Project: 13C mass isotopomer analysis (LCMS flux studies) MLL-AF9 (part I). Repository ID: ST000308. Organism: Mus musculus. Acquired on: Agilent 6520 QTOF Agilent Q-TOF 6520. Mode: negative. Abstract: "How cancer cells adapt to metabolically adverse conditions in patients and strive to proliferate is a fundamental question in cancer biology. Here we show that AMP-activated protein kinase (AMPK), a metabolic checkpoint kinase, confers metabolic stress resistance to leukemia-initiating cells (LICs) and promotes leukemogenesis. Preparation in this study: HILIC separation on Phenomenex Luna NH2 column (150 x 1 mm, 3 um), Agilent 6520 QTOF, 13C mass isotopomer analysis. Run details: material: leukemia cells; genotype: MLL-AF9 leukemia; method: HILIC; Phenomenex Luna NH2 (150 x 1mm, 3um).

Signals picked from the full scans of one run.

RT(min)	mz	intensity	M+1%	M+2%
5.26	859.531	1.7e4	-	-
5.27	477.370	6.7e3	31	38
5.32	737.536	6.6e4	46	-
5.32	734.534	3.9e4	46	-
5.32	762.581	1.1e4	-	-
5.32	687.545	7.3e3	46	-
5.39	761.579	2.3e4	-	-
5.41	860.536	8.3e3	-	-
5.42	135.030	5.2e4	-	-
5.49	739.543	3.8e4	-	-
5.49	740.528	2.3e4	-	-
5.51	763.591	9.4e3	-	-
5.57	114.055	5.1e4	-	-
5.59	869.554	6.3e3	52	-
5.61	741.538	1.3e4	-	-
5.64	715.434	8.6e3	45	48
5.66	775.546	1.0e4	-	-
5.81	764.557	8.6e3	-	-
5.87	716.515	6.3e3	51	-
6.09	769.519	1.3e4	41	15
6.11	766.516	7.5e4	-	-
6.11	716.522	6.9e3	-	-
6.14	768.516	3.3e4	-	-
6.17	790.559	3.5e4	49	-
6.21	767.519	3.4e4	-	-
6.21	840.558	6.9e3	-	-
6.47	267.072	4.7e4	26	14
6.47	130.050	4.0e4	-	-
6.49	135.031	7.0e3	-	-
6.52	742.540	1.0e4	-	-
6.52	271.094	6.5e3	-	-
6.61	175.042	8.6e3	23	-
6.62	795.535	1.3e4	-	-
6.72	792.533	7.0e4	48	45
6.72	465.170	1.1e4	-	-
6.81	817.575	2.2e4	-	-
6.82	818.554	2.0e4	-	-
6.82	190.053	1.0e4	13	16
6.89	816.572	4.5e4	-	-
6.91	843.559	6.9e3	-	-
